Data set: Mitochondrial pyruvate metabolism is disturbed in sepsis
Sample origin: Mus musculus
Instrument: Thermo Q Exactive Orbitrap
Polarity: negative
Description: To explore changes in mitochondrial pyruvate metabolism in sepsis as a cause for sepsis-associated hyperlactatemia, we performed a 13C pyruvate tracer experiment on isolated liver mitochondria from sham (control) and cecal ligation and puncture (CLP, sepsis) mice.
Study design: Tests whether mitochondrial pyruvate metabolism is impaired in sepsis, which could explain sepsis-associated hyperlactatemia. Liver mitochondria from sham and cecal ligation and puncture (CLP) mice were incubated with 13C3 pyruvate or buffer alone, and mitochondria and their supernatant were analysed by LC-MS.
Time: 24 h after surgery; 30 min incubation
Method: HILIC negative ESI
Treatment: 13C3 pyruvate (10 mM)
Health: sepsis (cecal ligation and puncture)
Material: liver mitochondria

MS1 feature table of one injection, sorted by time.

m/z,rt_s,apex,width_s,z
101.023,747,2.6e6,4,-
116.927,747,7.5e5,5,-
147.066,749,1.6e6,70,-
715.099,749,6.1e5,16,-
230.102,749,5.5e5,70,-
218.139,750,6.9e6,97,-
118.041,751,6.1e5,23,-
154.014,754,2.6e6,20,-
163.034,755,6.3e5,35,-
112.040,755,4.9e5,205,-
186.077,756,1.4e6,126,1
181.050,756,1.2e6,17,-
114.092,758,1.9e6,65,-
211.065,758,1.5e6,17,-
219.142,758,8.3e5,146,-
147.030,758,7.0e5,3,-
155.002,759,7.6e6,71,-
113.024,759,4.3e6,148,-
113.022,759,8.7e5,77,-
138.056,760,7.6e5,21,-
212.056,760,5.3e5,47,-
147.030,761,6.6e5,4,-
198.077,762,8.5e5,62,-
316.138,764,4.8e5,28,-
212.074,764,1.2e7,23,-
94.030,764,2.5e6,1113,1
186.973,765,7.1e5,36,-
150.076,766,1.3e6,16,-
210.077,766,5.6e5,32,-
144.066,767,2.3e6,163,-
227.041,767,5.6e5,124,-
169.048,768,2.5e6,50,1
141.056,769,2.4e6,72,-
157.050,769,9.4e5,143,-
147.030,769,7.7e5,6,-
432.046,770,1.2e6,63,-
212.074,771,1.3e7,3,-
230.175,771,8.1e5,104,-
302.159,771,7.3e5,96,1
117.019,772,5.2e6,22,-
112.985,773,4.6e6,10,-
115.004,773,1.3e6,39,-
304.096,773,7.8e5,17,-
141.017,775,1.4e7,12,-
116.928,775,1.5e7,2,-
212.074,775,1.2e7,4,-
193.071,775,7.3e5,834,-
112.985,776,4.8e6,2,-
379.118,776,8.6e5,16,-
116.928,777,1.5e7,5,-
259.129,777,6.1e5,17,-
242.139,777,2.4e6,96,-
322.042,779,4.8e5,15,-
147.030,783,9.1e5,4,-
116.928,785,1.3e7,5,-
379.120,785,1.7e6,13,-
380.132,785,1.9e6,10,-
612.349,786,8.1e5,28,-
803.240,786,5.0e5,26,-
125.061,788,1.0e6,127,-
147.030,788,1.0e6,5,-
117.019,789,7.0e6,17,-
169.050,790,1.7e6,111,-
117.019,791,8.0e6,2,-
189.064,792,5.6e6,23,2
99.009,792,1.3e6,5,-
119.026,793,8.0e5,3,-
759.276,793,6.0e5,15,1
479.060,793,2.3e6,19,1
781.258,793,9.9e5,21,1
94.786,793,5.1e5,22,-
578.329,794,1.1e6,34,-
212.074,795,1.3e7,8,-
436.052,795,6.5e5,24,-
401.116,795,1.4e7,29,1
611.144,795,8.1e5,20,-
167.069,795,5.6e5,16,-
379.121,796,2.2e6,15,-
321.128,796,4.8e5,26,-
147.030,796,1.4e6,9,-
147.030,799,1.7e6,2,-
103.004,800,3.2e6,26,-
379.144,800,1.3e6,27,-
116.928,800,1.3e7,7,-
212.074,801,1.4e7,6,-
147.030,801,1.8e6,2,-
141.017,803,1.1e7,12,-
423.098,803,7.0e5,47,-
133.014,803,5.7e6,9,-
150.056,803,9.9e5,238,-
146.046,803,9.1e5,25,-
212.074,805,1.4e7,5,-
116.928,806,1.3e7,2,-
141.017,806,1.3e7,2,-
121.033,806,6.1e6,18,-
120.029,806,4.2e6,18,-
126.019,806,7.9e5,37,-
112.985,806,1.1e7,20,-
133.014,806,6.8e6,3,-
147.030,806,2.8e6,5,-
362.048,806,6.7e5,14,-
261.072,808,1.2e6,20,-
247.056,808,1.2e6,20,-
190.054,808,1.1e6,19,-
141.017,810,1.5e7,5,-
112.985,810,1.3e7,13,-
127.040,810,3.4e6,78,-
192.061,810,7.9e5,19,-
147.030,811,4.3e6,4,-
212.910,811,6.8e5,21,-
116.928,811,1.5e7,12,-
212.074,811,1.4e7,6,-
130.944,811,8.9e6,11,-
182.082,811,9.7e5,146,-
133.014,812,1.3e7,6,-
226.108,812,1.1e6,35,-
275.087,812,7.3e5,17,-
228.196,812,5.7e5,43,-
133.014,814,1.5e7,2,-
629.134,815,8.3e5,20,1
418.084,815,8.0e5,16,-
417.081,817,5.3e6,16,-
323.026,817,5.0e5,20,-
379.123,817,5.0e5,15,-
212.074,817,1.5e7,14,-
217.002,817,9.3e5,20,-
274.165,817,8.8e5,91,-
251.055,818,4.8e5,25,-
191.019,818,1.4e6,71,-
191.092,823,1.2e6,50,-
147.030,823,1.0e7,10,-
90.019,825,1.5e7,4,-
147.030,826,1.3e7,2,-
179.035,826,1.5e6,24,-
433.054,826,2.3e6,20,1
147.030,827,1.5e7,3,-
130.944,827,8.5e6,6,-
136.052,827,4.4e6,16,-
118.050,827,1.6e6,21,-
161.082,827,1.3e6,60,-
172.022,827,5.4e5,77,-
137.027,829,7.5e6,8,-
136.024,829,5.2e6,8,-
134.045,830,6.4e5,14,-
565.047,830,1.3e7,21,1
90.019,833,1.4e7,3,-
137.027,833,9.3e6,7,-
136.024,833,7.3e6,7,-
135.021,833,5.3e6,20,-
587.029,833,1.3e6,21,-
209.076,833,8.8e5,17,-
119.017,833,6.3e5,20,-
215.936,833,4.8e5,21,-
628.055,834,8.8e5,21,-
606.074,836,1.4e7,20,1
152.046,836,1.1e7,3,-
129.019,836,6.9e6,17,-
134.036,836,5.4e6,5,-
232.939,836,5.7e5,22,-
351.054,837,5.8e5,18,-
116.928,838,1.5e7,14,-
137.027,838,8.2e6,8,-
136.024,838,6.3e6,8,-
143.071,838,4.5e6,80,-
163.025,838,6.8e5,39,-
166.051,838,5.5e5,52,-
252.123,839,6.6e5,52,-
134.017,840,3.4e6,30,-
132.029,840,9.3e5,16,-
135.018,840,6.8e5,31,-
133.011,840,4.8e5,30,-
89.043,840,1.6e6,16,-
134.036,841,7.0e6,5,-
158.082,841,2.8e6,109,1
197.043,841,2.6e6,33,-
535.036,841,7.3e5,21,1
129.019,841,8.6e6,18,-
154.051,841,5.2e5,26,-
212.074,842,1.5e7,13,-
167.065,842,2.1e6,16,-
202.108,843,7.4e6,14,-
130.022,844,4.9e5,25,-
150.040,845,5.1e6,20,-
151.043,845,1.6e6,18,-
169.012,846,8.3e5,44,-
202.108,847,9.4e6,4,-
174.040,848,5.1e5,27,-
145.014,848,1.3e7,6,-
155.002,849,6.7e6,39,-
94.981,849,2.4e6,168,-
254.102,849,2.2e6,47,1
130.944,849,9.0e6,17,-
161.045,849,5.6e6,327,-
130.087,851,5.9e5,81,-
202.108,852,1.2e7,5,-
116.928,852,1.3e7,3,-
341.242,853,1.3e6,110,1
116.928,854,1.4e7,3,-
131.035,855,6.0e6,56,-
99.009,855,2.0e6,85,-
129.092,855,9.1e5,99,-
260.149,855,5.3e5,138,-
85.066,855,4.8e5,44,-
101.024,856,1.4e7,6,-
147.012,856,1.7e6,23,-
286.164,858,7.1e5,130,-
588.074,858,5.9e5,20,-
182.118,859,5.6e5,81,-
101.024,860,1.4e7,3,-
116.928,860,1.4e7,5,-
130.944,860,8.4e6,17,-
96.960,860,7.6e6,39,-
147.021,861,3.2e6,16,-
148.024,861,1.1e6,17,-
149.009,861,8.0e5,23,-
242.175,861,5.3e5,74,-
279.097,861,4.9e5,20,-
101.024,862,1.4e7,4,1
149.027,862,1.4e6,16,-
116.928,863,1.4e7,3,-
150.031,863,1.8e6,17,-
115.050,863,6.0e5,51,-
270.133,864,6.2e5,38,-
193.027,864,5.6e5,50,-
166.996,865,2.5e6,27,-
118.998,866,1.0e6,22,-
299.920,866,5.4e5,18,-
101.024,866,1.6e7,7,-
116.928,867,1.4e7,5,-
146.017,867,2.4e6,25,1
212.074,868,1.6e7,3,-
101.024,869,1.5e7,4,-
276.964,870,5.6e5,14,-
200.949,870,5.3e5,22,-
212.074,870,1.5e7,5,-
244.938,870,1.2e6,25,-
346.053,871,1.5e6,18,1
116.928,872,1.4e7,5,-
113.061,872,1.1e6,63,-
130.944,873,8.7e6,5,-
201.076,873,8.7e5,31,-
173.082,874,4.9e6,65,-
165.050,874,6.5e5,16,-
124.040,875,6.8e5,43,-
130.944,876,8.6e6,11,-
141.056,876,2.7e6,124,1
183.060,876,1.7e6,16,-
131.071,876,1.2e6,62,-
97.066,877,6.3e5,135,-
212.074,878,1.6e7,8,-
155.071,878,1.2e7,31,-
214.181,878,6.1e6,159,1
90.995,880,1.2e6,8,-
116.928,881,1.3e7,15,-
181.040,881,5.7e5,5,-
580.046,882,9.9e5,24,1
558.064,882,1.5e7,22,1
90.995,882,1.1e6,13,-
212.074,883,1.6e7,3,-
147.057,883,3.8e6,18,1
151.071,883,2.8e6,19,-
175.097,883,8.7e6,17,-
149.064,883,2.8e6,18,-
181.049,885,7.0e5,5,-
312.995,885,6.6e5,18,-
150.067,885,2.5e6,18,-
147.030,885,1.6e6,5,-
156.066,885,9.0e5,57,-
88.988,887,1.0e7,36,-
238.108,887,8.2e5,215,-
170.991,887,5.8e5,39,-
145.050,889,3.7e6,61,-
217.966,889,1.2e6,22,-
147.030,891,1.5e6,10,-
440.048,892,3.0e6,21,1
280.969,892,2.5e6,22,-
118.041,893,4.7e6,23,-
293.021,893,5.1e5,18,-
130.944,893,7.4e6,6,-
180.041,893,6.8e6,23,-
363.095,893,2.9e6,17,-
97.029,893,1.7e6,32,-
89.015,893,8.0e5,27,-
293.113,893,5.5e5,18,-
203.026,894,5.2e6,22,-
163.034,894,4.9e6,24,-
183.049,894,1.5e6,23,-
181.041,896,8.3e5,14,-
175.097,896,6.8e6,3,-
116.928,897,1.2e7,3,-
224.056,898,1.9e6,35,1
175.097,898,8.6e6,3,-
200.129,898,1.7e6,80,-
116.928,900,1.2e7,5,-
130.944,900,7.6e6,4,-
71.014,900,7.1e5,155,-
184.985,900,5.0e5,21,-
111.081,901,7.7e6,46,-
156.074,901,1.2e6,50,-
293.149,901,5.7e5,19,-
155.071,902,1.3e7,9,-
147.030,902,1.4e6,6,-
116.928,903,1.3e7,2,-
205.035,903,1.5e6,27,-
112.085,903,6.0e5,46,-
175.097,905,1.1e7,8,-
116.928,908,1.5e7,7,-
145.087,908,1.1e7,19,-
176.101,908,9.3e5,29,-
186.973,908,8.3e5,53,-
333.110,908,5.7e5,19,-
402.993,909,8.0e5,20,-
147.030,911,1.6e6,8,-
175.097,912,9.6e6,2,-
300.180,912,1.0e6,63,-
240.160,912,8.0e5,63,-
99.006,912,5.6e5,133,-
172.958,913,3.1e6,137,-
208.134,913,2.9e6,76,1
170.118,913,2.7e6,122,-
159.066,913,2.3e6,61,1
147.030,913,2.0e6,6,-
185.009,913,1.1e6,16,-
113.022,913,1.1e6,135,-
164.092,913,9.8e5,20,-
223.019,913,9.1e5,63,-
359.082,913,9.1e5,19,-
147.020,913,8.7e5,560,-
185.081,913,7.4e5,166,-
180.066,913,5.2e5,47,-
130.944,913,1.0e7,27,-
155.002,913,7.0e6,400,1
358.090,913,2.6e6,19,1
108.996,913,1.5e6,51,-
127.001,913,1.4e6,144,-
177.040,913,1.4e6,39,-
140.035,913,6.1e5,34,-
191.056,914,8.4e5,203,-
379.069,916,5.0e5,20,-
592.319,916,4.9e5,21,-
90.019,918,1.2e7,149,-
147.030,920,1.6e6,9,-
186.113,920,1.6e6,101,-
200.092,920,2.9e6,41,-
116.928,921,1.5e7,3,-
243.134,922,8.1e5,23,-
244.154,923,5.7e5,90,-
145.087,925,9.9e6,23,1
127.076,926,1.8e6,118,-
136.077,926,7.2e5,129,-
147.030,929,1.4e6,4,-
228.123,930,2.4e6,36,1
272.113,930,1.5e6,36,1
254.059,931,1.1e6,24,-
147.030,932,1.4e6,7,-
219.050,933,6.3e5,58,-
130.944,934,1.1e7,6,-
664.116,934,8.0e5,24,1
280.157,937,1.5e6,32,-
116.928,938,1.5e7,3,-
143.035,938,7.8e6,27,1
99.045,938,1.9e6,34,-
147.030,939,1.2e6,7,-
230.102,943,4.8e5,64,-
286.237,944,6.1e5,57,-
226.071,945,2.1e6,33,1
130.944,945,1.1e7,3,-
125.061,945,2.8e6,40,1
143.035,948,5.7e6,4,-
121.029,948,3.8e6,80,-
161.009,948,4.8e5,23,-
175.015,948,1.0e6,19,1
101.061,948,9.8e5,63,-
141.017,949,1.2e7,3,-
263.139,950,2.0e6,25,1
156.103,952,5.7e6,225,-
173.009,952,4.0e6,23,1
305.043,954,6.3e5,29,-
130.944,954,1.1e7,8,-
99.081,955,9.5e5,51,-
147.030,955,1.3e6,14,-
130.944,956,1.0e7,3,-
426.020,956,3.3e6,23,1
130.944,959,1.2e7,2,-
141.017,959,1.1e7,6,-
130.944,961,1.1e7,3,-
141.017,963,1.0e7,4,-
742.066,964,8.9e5,19,-
157.087,969,1.2e7,7,-
131.071,969,1.9e6,49,-
151.040,969,5.6e5,228,-
159.102,970,9.9e6,8,-
100.933,972,7.5e6,7,-
320.050,973,6.4e5,21,-
298.068,973,4.1e6,20,-
147.030,974,1.3e6,5,-
155.071,977,1.5e7,6,-
141.017,981,1.0e7,15,-
172.098,981,7.3e6,45,1
147.030,981,1.2e6,9,-
